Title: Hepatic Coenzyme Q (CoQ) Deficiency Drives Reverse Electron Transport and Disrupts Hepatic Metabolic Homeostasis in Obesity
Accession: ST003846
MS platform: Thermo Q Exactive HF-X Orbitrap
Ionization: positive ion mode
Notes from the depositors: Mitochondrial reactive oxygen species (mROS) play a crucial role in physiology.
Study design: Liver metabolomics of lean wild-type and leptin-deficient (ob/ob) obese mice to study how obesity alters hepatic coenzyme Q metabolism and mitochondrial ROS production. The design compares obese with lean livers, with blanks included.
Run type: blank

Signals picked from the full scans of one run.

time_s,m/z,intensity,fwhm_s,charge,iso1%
344,290.914,1.9e4,92,-,-
344,166.054,1.6e4,48,-,-
344,160.000,1.6e4,17,-,-
344,285.949,1.5e4,74,-,-
344,176.997,1.3e4,21,-,-
344,362.957,1.3e4,34,-,-
344,181.073,1.3e4,91,-,-
344,550.897,1.3e4,10,-,-
344,237.028,1.1e4,42,-,-
344,189.998,1.1e4,22,-,-
344,114.114,9.5e3,35,-,-
345,460.963,3.2e4,86,-,-
345,339.963,2.4e4,83,-,-
345,307.161,1.8e4,63,-,-
345,182.983,1.8e4,71,-,-
345,118.066,1.2e4,51,-,-
345,284.972,1.2e4,22,-,-
347,241.000,1.7e4,88,-,-
347,72.082,1.7e4,55,-,-
347,351.002,1.3e4,17,-,-
348,199.984,1.3e4,25,-,-
350,264.986,2.1e4,85,-,-
351,199.993,1.9e4,115,-,-
351,257.968,1.9e4,61,-,-
351,83.086,1.4e4,27,-,-
351,318.948,1.4e4,16,-,-
351,284.867,1.3e4,8,-,-
351,264.978,1.2e4,7,-,-
351,139.942,1.1e4,42,-,-
351,170.097,1.1e4,16,-,-
352,222.055,2.5e4,120,-,-
352,140.986,1.3e4,9,-,-
352,172.988,1.2e4,7,-,-
352,252.207,1.2e4,24,-,-
352,200.043,1.0e4,12,-,-
352,204.994,9.8e3,7,-,-
352,198.160,8.7e3,8,-,-
354,99.979,2.8e4,94,-,-
354,203.996,1.9e4,80,-,-
354,356.978,1.8e4,52,-,-
354,235.077,1.4e4,23,-,-
354,78.956,1.1e4,12,-,-
355,187.945,2.4e4,57,-,-
355,120.967,2.0e4,71,-,-
355,484.925,1.5e4,93,-,-
355,520.333,1.4e4,15,-,-
355,260.906,1.3e4,39,-,-
355,196.953,1.3e4,30,-,-
355,146.019,1.1e4,7,-,-
355,474.910,9.1e3,11,-,-
356,184.046,2.6e4,86,-,-
356,217.048,1.5e4,16,-,-
356,299.183,1.3e4,8,-,-
358,257.960,1.9e4,90,-,-
358,496.957,1.7e4,26,-,-
358,263.911,1.7e4,33,-,-
358,112.087,1.5e4,52,-,-
358,314.968,1.5e4,30,-,-
358,316.986,1.2e4,13,-,-
358,183.149,1.0e4,15,-,-
358,292.986,1.0e4,24,-,-
358,195.173,9.7e3,35,-,-
359,247.004,2.7e4,76,-,-
359,133.080,1.5e4,16,-,-
359,363.924,1.2e4,18,-,-
359,288.290,1.1e4,26,-,-
359,140.107,1.1e4,7,-,-
360,125.025,1.2e4,62,-,-
360,303.969,1.1e4,13,-,-
360,223.192,1.1e4,16,-,-
362,140.033,2.7e4,20,-,-
362,236.897,2.4e4,42,-,-
362,171.993,1.8e4,109,-,-
362,218.896,1.6e4,37,-,-
362,388.342,1.5e4,17,-,-
362,540.777,1.3e4,19,-,-
362,199.984,1.1e4,25,-,-
362,229.236,9.4e3,17,-,-
363,154.134,3.0e4,99,-,-
363,202.994,2.2e4,103,-,-
363,287.946,1.4e4,107,-,-
363,526.935,1.4e4,57,-,-
363,178.142,1.1e4,23,-,-
365,130.933,2.7e4,104,-,-
365,144.951,2.2e4,35,-,-
365,171.960,2.1e4,96,-,-
365,449.337,1.5e4,42,-,-
365,288.088,1.2e4,6,-,-
365,134.118,1.2e4,19,-,-
365,111.922,1.2e4,8,-,-
365,140.062,1.1e4,53,-,-
365,202.019,1.1e4,18,-,-
365,136.062,1.1e4,11,-,-
365,136.950,1.1e4,6,-,-
365,138.092,1.0e4,16,-,-
366,468.893,1.9e4,102,-,-
366,189.998,1.3e4,48,-,-
366,314.147,1.2e4,15,-,-
366,421.966,9.9e3,42,-,-
366,195.074,9.6e3,64,-,-
367,238.915,3.1e4,97,-,-
367,220.895,2.1e4,147,-,-
367,241.156,1.7e4,15,-,-
367,232.965,1.6e4,94,-,-
367,99.971,1.5e4,49,-,-
367,328.233,1.3e4,35,-,-
367,160.000,1.1e4,29,-,-
368,221.974,1.6e4,73,-,-
368,550.897,1.4e4,27,-,-
368,480.903,1.3e4,30,-,-
368,76.076,1.0e4,9,-,-
370,219.037,2.1e4,96,-,-
370,256.926,1.2e4,41,-,-
370,146.948,1.2e4,102,-,-
370,200.947,1.1e4,76,-,-
370,183.062,8.5e3,18,-,-
371,167.049,3.0e4,113,-,-
371,142.998,1.5e4,97,-,-
371,301.950,1.4e4,44,-,-
371,252.929,1.3e4,14,-,-
371,263.911,1.1e4,14,-,-
371,182.129,7.9e3,16,-,-
373,236.212,1.2e4,7,-,-
373,219.186,1.1e4,11,-,-
373,200.043,1.0e4,9,-,-
374,161.968,1.3e4,25,-,-
374,140.118,9.9e3,12,-,-
375,297.953,2.1e4,86,-,-
375,322.898,1.7e4,37,-,-
375,106.958,1.6e4,90,-,-
375,508.886,1.3e4,41,-,-
375,236.945,1.2e4,53,-,-
375,394.886,1.2e4,64,-,-
375,196.953,1.0e4,14,-,-
375,145.097,9.3e3,12,-,-
375,130.106,8.9e3,12,-,-
377,160.017,1.3e4,11,-,-
377,438.893,1.2e4,22,-,-
377,144.998,1.2e4,14,-,-
377,187.192,9.0e3,13,-,-
378,384.977,3.1e4,112,-,-
378,182.165,1.9e4,60,-,-
378,492.855,1.8e4,63,-,-
378,210.957,1.5e4,95,-,-
378,198.971,1.2e4,49,-,-
378,398.900,1.0e4,31,-,-
380,426.883,2.8e4,95,-,-
380,221.163,1.6e4,53,-,-
380,221.966,1.5e4,57,-,-
380,140.986,1.5e4,34,-,-
380,118.066,1.4e4,7,-,-
380,147.013,1.2e4,81,-,-
380,140.964,1.2e4,24,-,-
380,556.808,1.2e4,12,-,-
380,474.911,1.1e4,18,-,-
380,480.822,1.1e4,7,-,-
380,380.901,9.2e3,8,-,-
380,145.046,8.7e3,8,-,-
381,228.984,1.6e4,21,-,-
381,516.816,1.6e4,90,-,-
381,222.967,1.5e4,29,-,-
381,256.942,1.5e4,33,-,-
381,176.997,1.2e4,25,-,-
381,404.917,1.1e4,11,-,-
381,303.970,9.9e3,8,-,-
381,187.991,8.2e3,8,-,-
382,425.287,1.5e4,45,-,-
382,273.991,1.2e4,54,-,-
382,345.002,1.1e4,12,-,-
382,261.905,1.0e4,14,-,-
384,144.950,2.3e4,77,-,-
384,166.134,1.4e4,64,-,-
384,496.935,1.2e4,22,-,-
384,318.948,1.1e4,15,-,-
384,211.181,1.1e4,33,-,-
384,386.973,1.0e4,18,-,-
384,254.938,1.0e4,9,-,-
384,237.945,9.6e3,15,-,-
385,194.886,3.1e4,159,-,-
385,177.981,2.8e4,100,-,-
385,410.851,2.1e4,96,-,-
385,408.938,2.1e4,128,-,-
385,279.942,2.1e4,83,-,-
385,420.948,1.6e4,18,-,-
385,202.056,1.2e4,9,-,-
385,108.081,1.1e4,12,-,-
385,128.119,8.3e3,9,-,-
385,208.181,8.2e3,15,-,-
385,186.186,7.2e3,9,-,-
386,416.868,3.1e4,182,-,-
386,104.960,2.9e4,89,-,-
386,368.841,1.7e4,106,-,-
386,236.212,1.1e4,10,-,-
386,178.011,9.4e3,15,-,-
386,152.127,8.1e3,11,-,-
386,261.208,7.8e3,14,-,-
388,145.014,2.5e4,99,-,-
388,163.112,1.2e4,31,-,-
388,275.110,9.3e3,18,-,-
389,260.906,1.1e4,22,-,-
389,384.872,9.6e3,17,-,-
390,474.805,1.8e4,83,-,-
390,219.186,1.4e4,151,-,-
392,222.893,1.9e4,70,-,-
392,229.236,9.2e3,13,-,-
392,326.878,9.1e3,19,-,-
393,257.976,1.3e4,30,-,-
393,202.027,1.2e4,43,-,-
393,166.054,1.1e4,10,-,-
393,78.956,9.3e3,18,-,-
393,160.017,9.1e3,14,-,-
395,450.844,2.4e4,66,-,-
395,449.338,1.3e4,18,-,-
395,184.181,1.2e4,36,-,-
395,550.897,1.2e4,13,-,-
395,245.936,1.1e4,10,-,-
395,158.165,1.1e4,14,-,-
396,122.970,1.7e4,129,-,-
396,187.004,1.5e4,73,-,-
396,136.950,1.3e4,14,-,-
398,154.947,1.9e4,107,-,-
398,425.287,1.8e4,26,-,-
398,217.048,1.3e4,14,-,-
398,399.347,1.2e4,6,-,-
398,428.862,1.1e4,17,-,-
398,234.912,1.1e4,25,-,-
398,299.183,1.1e4,41,-,-
398,198.971,9.9e3,10,-,-
398,187.192,9.0e3,11,-,-
399,396.866,1.1e4,23,-,-
399,522.833,1.0e4,44,-,-
400,175.083,2.6e4,14,-,-
400,182.026,1.5e4,16,-,-
400,263.911,1.1e4,15,-,-
400,114.114,1.0e4,7,-,-
400,173.120,1.0e4,10,-,-
400,198.160,9.2e3,21,-,-
403,456.861,1.9e4,204,-,-
403,218.896,1.2e4,20,-,-
403,134.118,1.1e4,20,-,-
405,418.848,2.7e4,24,-,-
405,351.100,2.2e4,45,-,-
405,380.875,2.2e4,96,-,-
405,251.056,1.4e4,9,-,-
405,317.115,1.3e4,10,-,-
405,540.777,1.3e4,17,-,-
405,92.038,1.1e4,16,-,-
405,493.812,1.1e4,14,-,-
405,344.153,7.6e3,16,-,-
406,187.058,3.0e4,61,-,-
406,255.075,2.7e4,100,-,-
406,141.066,1.9e4,13,-,-
406,432.900,1.8e4,110,-,-
406,138.055,1.5e4,57,-,-
406,174.113,1.3e4,76,-,-
406,380.901,1.3e4,96,-,-
406,168.063,1.2e4,59,-,-
406,259.061,8.4e3,11,-,-
408,130.098,1.2e4,42,-,-
408,429.240,1.1e4,55,-,-
408,188.092,1.0e4,27,-,-
408,209.102,9.5e3,27,-,-
408,126.092,9.0e3,19,-,-
409,195.073,1.7e4,41,-,-
409,70.066,1.6e4,136,-,-
409,80.050,1.5e4,339,-,-
409,480.848,1.2e4,27,-,-
409,185.081,1.2e4,10,-,-
409,114.069,1.1e4,61,-,-
409,133.076,1.1e4,91,-,-
409,272.186,1.1e4,16,-,-
409,338.163,1.1e4,11,-,-
409,261.077,1.0e4,14,-,-
409,148.112,1.0e4,17,-,-
409,287.092,9.4e3,10,-,-
409,295.098,8.6e3,21,-,-
409,154.086,8.5e3,14,-,-
410,316.921,2.7e4,113,-,-
410,115.123,1.9e4,45,-,-
410,106.066,1.9e4,66,-,-
410,213.153,1.7e4,171,-,-
410,430.162,1.4e4,59,-,-
410,233.202,1.3e4,208,-,-
410,464.883,1.3e4,39,-,-
410,570.847,1.3e4,29,-,-
410,194.103,1.1e4,40,-,-
410,277.072,1.1e4,21,-,-
410,225.110,1.1e4,94,-,-
410,125.071,1.0e4,37,-,-
410,152.127,9.7e3,22,-,-
412,296.918,2.7e4,129,-,-
412,250.892,2.5e4,154,-,-
412,424.865,1.9e4,45,-,-
412,486.865,1.8e4,137,-,-
412,394.301,1.7e4,108,-,-
412,229.034,1.3e4,99,-,-
412,95.061,1.2e4,32,-,-
412,115.089,1.2e4,27,-,-
412,193.144,1.1e4,68,-,-
412,199.170,1.0e4,16,-,-
412,121.029,8.7e3,11,-,-
413,138.111,2.9e4,261,-,-
413,276.196,1.8e4,92,-,-
413,243.134,1.7e4,71,-,-
413,252.928,1.5e4,57,-,-
413,360.148,1.4e4,17,-,-
413,94.066,1.2e4,128,-,-
413,419.316,1.0e4,17,-,-
413,87.092,1.0e4,24,-,-
413,116.071,9.9e3,54,-,-
413,498.872,9.8e3,28,-,-
413,90.056,9.6e3,8,-,-
415,153.101,1.7e4,114,-,-
415,358.201,1.3e4,55,-,-
415,211.094,1.3e4,12,-,-
415,114.114,1.1e4,39,-,-
415,186.186,1.1e4,47,-,-
415,172.989,1.1e4,19,-,-
415,127.076,8.7e3,14,-,-
416,164.991,2.2e4,82,-,-
416,121.085,1.1e4,73,-,-
416,97.065,9.0e3,13,-,-
418,129.957,1.7e4,59,-,-
418,252.123,1.4e4,75,-,-
418,151.087,1.2e4,16,-,-
418,298.111,1.1e4,51,-,-
418,158.165,9.5e3,13,-,-
418,225.196,9.4e3,19,-,-
419,163.123,2.6e4,540,-,-
419,86.061,1.6e4,82,-,-
419,546.794,1.4e4,28,-,-
419,228.196,1.0e4,45,-,-
419,328.988,1.0e4,19,-,-
419,143.082,9.8e3,27,-,-
419,258.180,9.3e3,19,-,-
419,477.310,9.2e3,9,-,-
420,227.035,2.6e4,108,-,-
420,278.938,2.1e4,85,-,-
420,196.155,1.9e4,87,-,-
420,332.952,9.4e3,12,-,-
420,236.212,8.5e3,10,-,-
420,190.108,7.7e3,8,-,-
422,182.118,1.2e4,63,-,-
422,212.165,1.1e4,38,-,-
422,185.081,1.0e4,28,-,-
422,153.139,1.0e4,8,-,-
423,244.191,1.2e4,55,-,-
423,157.123,1.2e4,28,-,-
423,114.069,1.0e4,15,-,-
423,292.960,1.0e4,8,-,-
424,322.848,2.9e4,83,-,-
424,144.951,2.1e4,56,-,-
424,214.895,1.7e4,130,-,-
424,145.097,1.5e4,66,-,-
424,239.082,1.4e4,115,-,-
424,416.374,1.3e4,31,-,-
424,200.201,8.6e3,11,-,-
426,189.010,2.4e4,161,-,-
426,388.342,1.5e4,104,-,-
426,250.942,9.6e3,25,-,-
426,235.100,9.0e3,25,-,-
426,198.185,7.9e3,37,-,-
426,268.998,7.8e3,14,-,-
426,199.144,7.2e3,18,-,-
427,76.076,9.3e3,8,-,-
427,148.112,8.6e3,12,-,-
427,140.964,8.0e3,5,-,-
428,343.004,1.9e4,85,-,-
428,172.989,1.0e4,12,-,-
428,346.132,9.7e3,19,-,-
430,223.116,1.4e4,44,-,-
430,241.059,9.2e3,13,-,-
430,184.181,7.2e3,14,-,-
431,207.149,1.4e4,336,-,-
431,97.065,1.2e4,9,-,-
431,171.993,1.0e4,35,-,-
431,189.998,9.7e3,9,-,-
433,132.965,1.5e4,90,-,-
433,290.884,1.4e4,109,-,-
433,109.102,1.0e4,14,-,-
433,182.026,8.3e3,12,-,-
433,147.013,8.1e3,31,-,-
433,275.095,8.0e3,17,-,-
434,414.270,1.5e4,94,-,-
434,242.175,7.9e3,16,-,-
435,211.181,1.7e4,408,-,-
435,127.076,1.0e4,28,-,-
437,115.088,1.0e4,16,-,-
437,182.024,1.0e4,27,-,-
437,156.102,8.8e3,21,-,-
437,182.191,8.4e3,22,-,-
437,217.047,7.3e3,17,-,-
438,346.233,1.6e4,480,-,-
438,295.098,1.0e4,11,-,-
438,225.196,9.4e3,13,-,-
440,326.844,2.0e4,73,-,-
440,218.896,1.4e4,125,-,-
440,222.079,1.0e4,36,-,-
440,149.108,9.6e3,14,-,-
440,236.212,9.0e3,16,-,-
